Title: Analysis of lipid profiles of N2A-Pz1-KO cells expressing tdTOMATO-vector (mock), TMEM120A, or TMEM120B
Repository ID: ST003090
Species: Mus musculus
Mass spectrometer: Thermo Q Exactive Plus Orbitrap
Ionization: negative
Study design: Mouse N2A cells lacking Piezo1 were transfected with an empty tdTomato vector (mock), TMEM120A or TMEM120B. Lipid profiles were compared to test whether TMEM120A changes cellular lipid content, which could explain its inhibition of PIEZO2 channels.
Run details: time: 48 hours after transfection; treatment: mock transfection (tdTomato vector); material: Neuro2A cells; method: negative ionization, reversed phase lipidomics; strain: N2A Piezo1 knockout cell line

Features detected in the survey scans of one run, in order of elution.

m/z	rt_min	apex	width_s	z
499.400	12.95	2.3e5	10	1
407.283	12.95	2.1e5	10	-
418.323	12.95	1.7e5	8	-
920.634	12.95	1.6e5	10	1
721.483	12.95	1.1e5	15	-
595.567	12.95	1.0e5	7	1
628.572	12.95	9.6e4	6	-
475.302	12.95	9.3e4	8	-
433.332	12.95	9.3e4	3	-
585.329	12.95	5.8e4	9	-
835.264	12.95	5.7e4	6	-
219.030	12.95	5.4e4	3	-
993.573	12.96	1.3e5	9	-
660.460	12.96	1.0e5	13	-
459.367	12.96	9.0e4	7	-
623.598	12.96	8.3e4	7	-
949.587	12.96	7.6e4	15	-
421.299	12.96	6.9e4	11	-
650.440	12.96	4.8e4	7	-
750.324	12.96	4.4e4	10	-
372.316	12.96	2.8e5	10	1
253.145	12.96	5.9e4	24	-
449.330	12.96	4.9e4	5	-
707.525	12.97	2.7e5	11	1
471.442	12.97	1.8e5	11	-
868.587	12.97	1.4e5	16	-
734.478	12.97	8.7e4	14	-
415.360	12.97	6.6e4	14	-
729.470	12.97	6.4e4	13	-
233.045	12.97	6.4e4	29	-
765.507	12.97	6.1e4	3	-
458.371	12.97	5.5e4	13	-
467.303	12.97	5.4e4	10	-
389.308	12.97	5.3e4	8	-
554.479	12.97	4.5e4	3	-
692.452	12.98	2.1e5	9	1
824.547	12.98	2.0e5	15	-
959.530	12.98	1.2e5	7	2
257.240	12.98	9.6e4	7	-
1135.712	12.98	9.2e4	12	-
994.576	12.98	8.4e4	11	-
939.519	12.98	6.4e4	11	-
852.564	12.98	5.3e4	8	-
475.030	12.98	4.8e4	15	-
934.298	12.98	4.8e4	6	-
935.568	12.98	4.8e4	12	-
748.945	12.98	4.7e4	4	-
724.542	12.98	4.6e4	5	-
848.550	12.99	2.3e5	16	-
627.568	12.99	1.8e5	11	-
747.942	12.99	1.2e5	8	2
471.367	12.99	1.1e5	8	-
801.552	12.99	6.2e4	5	-
227.165	12.99	5.6e4	7	-
211.134	12.99	5.4e4	12	-
914.516	12.99	4.6e4	11	-
761.536	13.00	2.5e5	4	-
473.383	13.00	1.8e5	16	-
857.556	13.00	1.3e5	10	-
871.554	13.00	1.1e5	10	-
697.483	13.00	8.1e4	7	-
796.513	13.00	7.2e4	6	1
357.301	13.00	5.4e4	8	-
470.371	13.00	5.3e4	12	-
494.969	13.00	5.2e4	8	-
534.341	13.00	5.1e4	6	-
497.167	13.00	4.7e4	18	-
492.889	13.00	4.4e4	13	-
710.477	13.01	1.6e5	6	-
825.550	13.01	1.1e5	12	-
940.534	13.01	8.1e4	10	1
770.536	13.01	6.7e4	15	-
649.472	13.01	4.9e4	11	-
232.049	13.01	4.5e4	4	-
429.376	13.02	1.6e5	10	-
687.481	13.02	1.5e5	7	-
798.539	13.02	8.9e4	11	-
735.481	13.02	4.9e4	4	-
675.489	13.03	1.5e5	10	-
409.311	13.03	1.5e5	8	-
579.536	13.03	1.3e5	10	-
884.576	13.03	5.4e4	6	-
339.318	13.03	1.7e5	11	-
400.332	13.03	7.8e4	11	-
449.361	13.03	7.3e4	11	-
920.565	13.03	4.9e4	15	-
473.282	13.03	4.5e4	9	-
686.478	13.04	2.6e5	12	-
419.314	13.04	1.7e5	10	1
736.478	13.04	1.6e5	10	1
778.558	13.04	8.6e4	13	-
711.481	13.04	7.6e4	9	-
433.299	13.04	7.1e4	9	-
960.533	13.04	7.0e4	9	-
717.489	13.04	6.9e4	3	-
761.451	13.04	4.8e4	4	-
899.568	13.05	1.9e5	12	1
755.488	13.05	1.1e5	6	1
883.572	13.05	9.6e4	9	-
1013.867	13.05	9.5e4	5	1
819.541	13.05	8.0e4	10	-
787.551	13.05	8.0e4	11	-
472.386	13.05	7.7e4	12	-
985.836	13.05	7.6e4	6	1
351.221	13.05	6.3e4	16	-
318.905	13.05	5.0e4	22	-
919.556	13.05	4.7e4	3	-
373.288	13.05	4.7e4	9	-
443.336	13.06	2.6e5	8	-
925.590	13.06	2.1e5	7	1
895.573	13.06	2.0e5	11	1
807.561	13.06	1.3e5	15	-
398.332	13.06	8.5e4	6	-
832.326	13.06	8.2e4	9	-
410.314	13.06	7.2e4	8	-
718.468	13.06	5.0e4	13	-
850.584	13.06	4.6e4	8	-
580.539	13.06	4.5e4	10	-
239.095	13.06	4.4e4	17	-
219.030	13.06	4.4e4	6	-
399.329	13.07	3.0e5	11	-
687.536	13.07	1.7e5	6	-
442.339	13.07	1.2e5	9	-
709.450	13.07	1.1e5	10	-
760.949	13.07	7.7e4	5	-
878.579	13.07	6.0e4	11	-
905.603	13.08	8.1e4	6	-
937.583	13.08	5.8e4	12	-
1039.881	13.08	5.4e4	4	-
760.572	13.08	5.0e4	3	-
666.425	13.08	5.0e4	5	-
315.254	13.08	4.4e4	19	-
806.557	13.09	2.4e5	16	-
739.534	13.09	1.2e5	7	-
444.339	13.09	7.1e4	10	-
668.656	13.09	6.9e4	15	-
401.324	13.09	6.5e4	10	-
299.223	13.09	5.4e4	10	-
467.006	13.09	5.2e4	15	-
491.869	13.09	4.6e4	3	-
465.431	13.09	4.3e4	4	-
708.447	13.09	2.3e5	11	-
948.584	13.09	1.4e5	15	-
389.270	13.09	6.0e4	42	-
667.513	13.09	4.6e4	10	-
271.228	13.09	4.5e4	14	-
688.539	13.10	1.0e5	7	-
411.348	13.10	9.7e4	29	-
840.570	13.10	8.9e4	5	-
929.557	13.10	8.1e4	7	-
621.402	13.10	6.9e4	11	-
550.528	13.10	5.1e4	10	-
592.494	13.10	4.4e4	4	-
827.565	13.11	2.0e5	17	1
742.498	13.11	1.0e5	10	1
687.547	13.11	9.3e4	9	-
957.572	13.11	6.1e4	9	1
659.513	13.11	5.3e4	8	-
669.659	13.11	4.6e4	8	-
691.440	13.11	4.5e4	4	-
665.423	13.12	1.7e5	10	-
1027.574	13.12	6.9e4	7	-
229.970	13.12	4.8e4	7	-
528.427	13.12	4.5e4	10	-
751.535	13.13	1.9e5	9	1
760.496	13.13	1.3e5	9	-
257.240	13.13	8.3e4	4	-
255.160	13.13	5.9e4	34	-
453.395	13.13	5.5e4	15	-
261.042	13.13	4.9e4	18	-
928.553	13.14	1.5e5	8	-
953.578	13.14	1.0e5	9	1
701.504	13.14	8.8e4	7	-
908.565	13.14	7.2e4	10	-
409.369	13.14	7.1e4	12	-
288.998	13.14	5.7e4	8	-
401.344	13.14	5.7e4	11	-
446.349	13.14	4.7e4	9	-
229.145	13.14	4.7e4	7	-
383.353	13.15	2.6e5	20	-
988.799	13.15	8.3e4	9	1
969.613	13.15	6.3e4	11	1
650.404	13.15	5.8e4	16	-
946.576	13.15	2.6e5	10	1
768.525	13.15	1.6e5	7	-
549.525	13.15	1.2e5	11	-
1191.772	13.15	1.1e5	7	1
906.607	13.15	1.0e5	5	1
832.533	13.15	6.2e4	10	-
745.503	13.15	4.7e4	4	-
740.501	13.16	3.4e5	9	1
690.436	13.16	1.2e5	6	-
851.567	13.16	9.9e4	17	-
690.509	13.16	7.8e4	10	-
759.585	13.17	2.9e5	10	1
897.589	13.17	2.5e5	7	1
748.553	13.17	2.0e5	11	-
892.533	13.17	9.8e4	12	1
822.505	13.17	7.6e4	5	-
239.095	13.17	4.6e4	6	-
772.611	13.17	4.4e4	5	-
746.347	13.17	4.4e4	9	-
772.552	13.18	2.2e5	15	1
878.659	13.18	1.4e5	9	1
733.540	13.18	8.3e4	15	-
736.551	13.18	6.9e4	9	-
734.462	13.18	6.5e4	10	1
313.078	13.18	6.2e4	3	-
795.649	13.19	1.2e5	9	-
782.641	13.19	5.9e4	9	-
313.165	13.19	4.8e4	3	-
580.397	13.19	4.8e4	4	-
803.544	13.19	4.4e4	4	-
496.973	13.19	4.3e4	4	-
694.504	13.20	2.6e5	11	1
857.556	13.20	1.4e5	7	-
827.582	13.20	1.2e5	15	-
801.551	13.20	8.0e4	13	-
606.377	13.20	6.9e4	4	-
316.908	13.20	6.8e4	15	-
995.588	13.20	6.1e4	7	-
762.496	13.20	5.3e4	4	-
263.035	13.20	5.2e4	9	-
859.676	13.20	4.9e4	5	-
835.572	13.20	4.9e4	4	-
735.539	13.20	4.9e4	4	-
460.330	13.21	2.6e5	10	1
250.145	13.21	1.9e5	12	-
796.551	13.21	9.3e4	15	1
622.373	13.21	7.5e4	11	-
799.665	13.21	6.6e4	7	-
690.492	13.21	4.7e4	5	-
720.520	13.22	8.5e4	14	-
896.573	13.22	5.8e4	7	-
716.506	13.22	5.4e4	3	-
862.243	13.22	5.4e4	6	-
747.500	13.22	4.3e4	10	-
840.575	13.22	2.0e5	6	-
742.336	13.22	7.2e4	10	-
426.367	13.22	7.2e4	4	-
227.129	13.22	5.2e4	14	-
323.295	13.22	4.6e4	4	-
267.160	13.22	4.4e4	29	-
901.584	13.23	2.6e5	13	-
544.450	13.23	1.2e5	9	1
387.329	13.23	8.7e4	10	-
570.501	13.23	8.3e4	5	-
384.356	13.23	7.8e4	17	-
663.480	13.23	7.5e4	10	-
934.299	13.23	7.3e4	11	-
516.392	13.23	5.1e4	15	-
527.468	13.23	4.9e4	5	-
860.546	13.24	1.2e5	18	-
257.240	13.24	9.4e4	11	-
794.593	13.24	6.3e4	17	-
412.379	13.24	5.3e4	6	-
805.502	13.24	5.1e4	8	1
741.551	13.24	5.0e4	5	-
487.399	13.24	4.8e4	9	-
219.030	13.24	4.7e4	7	-
299.223	13.24	4.4e4	4	-
633.487	13.25	2.5e5	14	-
425.364	13.25	2.0e5	12	-
774.537	13.25	1.5e5	9	-
1116.228	13.25	7.5e4	10	-
211.134	13.25	7.2e4	14	-
734.535	13.25	6.8e4	8	-
569.498	13.26	3.1e5	9	-
662.476	13.26	2.0e5	11	-
1115.727	13.26	1.1e5	5	-
412.286	13.26	1.1e5	13	-
804.568	13.26	9.6e4	12	-
769.519	13.26	7.9e4	9	-
858.553	13.26	7.3e4	17	-
445.063	13.26	5.5e4	5	-
1102.218	13.26	4.7e4	3	-
849.527	13.26	4.3e4	18	-
478.318	13.26	4.3e4	9	-
794.574	13.27	1.4e5	11	-
515.389	13.27	1.3e5	5	-
572.473	13.27	8.6e4	8	-
288.994	13.27	8.3e4	7	-
738.499	13.27	8.1e4	9	-
441.069	13.27	6.3e4	8	-
986.783	13.27	5.7e4	13	-
759.557	13.27	5.6e4	6	-
277.144	13.27	5.5e4	29	-
632.393	13.27	4.3e4	9	-
1115.225	13.28	1.9e5	6	-
233.155	13.28	1.3e5	65	-
934.581	13.28	6.6e4	13	-
932.623	13.28	6.2e4	12	-
824.574	13.28	4.9e4	8	-
242.221	13.28	4.5e4	9	-
971.588	13.28	3.2e5	11	1
954.570	13.28	1.7e5	12	1
716.525	13.28	1.3e5	9	-
716.497	13.28	6.7e4	5	-
723.539	13.28	6.4e4	12	-
722.499	13.28	5.6e4	5	-
718.518	13.28	4.5e4	5	-
763.600	13.29	2.5e5	10	1
634.490	13.29	1.2e5	14	-
786.511	13.29	7.2e4	14	-
1015.817	13.29	6.1e4	10	-
467.303	13.29	4.4e4	7	-
1014.530	13.30	6.3e4	8	-
869.558	13.30	5.2e4	4	-
712.493	13.31	2.1e5	15	1
1114.723	13.31	1.7e5	8	-
902.588	13.31	1.5e5	14	-
776.603	13.31	1.4e5	11	1
534.000	13.31	1.1e5	31	-
848.523	13.31	7.4e4	13	-
592.434	13.31	5.7e4	11	-
933.630	13.31	5.6e4	12	-
789.854	13.31	5.3e4	11	1
940.604	13.31	4.9e4	5	-
225.150	13.31	4.4e4	3	-
935.584	13.31	4.3e4	7	-
687.498	13.32	5.2e4	9	-
241.181	13.32	4.6e4	5	-
717.528	13.33	6.9e4	10	-
986.500	13.33	5.5e4	9	-
232.975	13.33	5.2e4	22	-
318.905	13.33	4.9e4	13	-
873.589	13.34	2.3e5	15	1
794.257	13.34	1.8e5	15	-
660.505	13.34	1.2e5	10	-
284.260	13.34	1.2e5	5	-
854.302	13.34	9.7e4	8	-
653.374	13.34	7.1e4	12	-
875.541	13.34	6.9e4	13	-
788.977	13.34	6.3e4	29	-
678.473	13.34	6.1e4	14	-
279.164	13.34	4.7e4	7	-
874.337	13.34	4.7e4	4	-
232.049	13.34	4.6e4	5	-
775.599	13.34	2.9e5	11	-
877.584	13.34	1.9e5	16	-
1014.814	13.34	8.0e4	15	-
776.264	13.34	5.8e4	10	-
763.462	13.35	7.8e4	9	-
352.330	13.35	7.6e4	6	-
484.351	13.35	4.8e4	8	-
1127.731	13.36	1.4e5	8	2
1135.722	13.36	1.3e5	15	-
780.569	13.36	1.2e5	11	-
742.529	13.36	6.6e4	6	1
1140.738	13.36	6.6e4	9	-
656.526	13.36	6.1e4	8	-
288.998	13.36	6.1e4	7	-
852.601	13.37	2.8e5	17	1
694.468	13.37	7.3e4	12	-
691.503	13.37	6.2e4	6	-
467.447	13.37	6.0e4	12	-
1040.829	13.37	5.2e4	7	-
351.327	13.38	2.0e5	11	-
483.348	13.38	1.0e5	8	-
980.586	13.38	7.6e4	14	-
204.940	13.38	6.9e4	8	-
878.594	13.39	3.3e5	14	1
922.581	13.39	2.3e5	9	1
650.440	13.39	1.4e5	8	1
763.571	13.39	5.5e4	5	-
690.500	13.40	2.5e5	15	-
659.502	13.40	2.5e5	16	-
838.621	13.40	1.2e5	18	-
770.498	13.40	1.1e5	13	1
736.555	13.40	8.7e4	12	-
1141.240	13.40	7.4e4	7	-
960.598	13.40	5.7e4	5	-
445.063	13.40	4.4e4	8	-
797.554	13.41	5.4e4	11	-
227.165	13.41	4.8e4	3	-
888.353	13.41	8.4e4	12	-
860.567	13.41	7.1e4	5	-
534.489	13.41	5.1e4	7	-
267.160	13.41	5.0e4	6	-
676.518	13.41	4.6e4	3	-
749.556	13.42	9.3e4	17	-
523.020	13.42	5.5e4	12	-
229.970	13.42	5.3e4	4	-
776.575	13.43	1.0e5	3	-
473.283	13.43	6.1e4	8	-
832.570	13.44	2.7e5	9	-
675.499	13.44	2.2e5	13	-
545.384	13.44	1.4e5	12	1
232.049	13.44	9.1e4	8	-
798.609	13.44	8.0e4	9	-
265.048	13.44	7.9e4	15	-
492.889	13.44	6.5e4	10	-
441.069	13.44	4.5e4	7	-
315.229	13.44	4.4e4	5	-
876.636	13.45	2.5e5	12	1
820.554	13.45	1.6e5	14	-
874.642	13.45	1.2e5	10	-
865.312	13.45	1.2e5	10	-
774.539	13.45	1.1e5	9	-
233.045	13.45	9.8e4	13	-
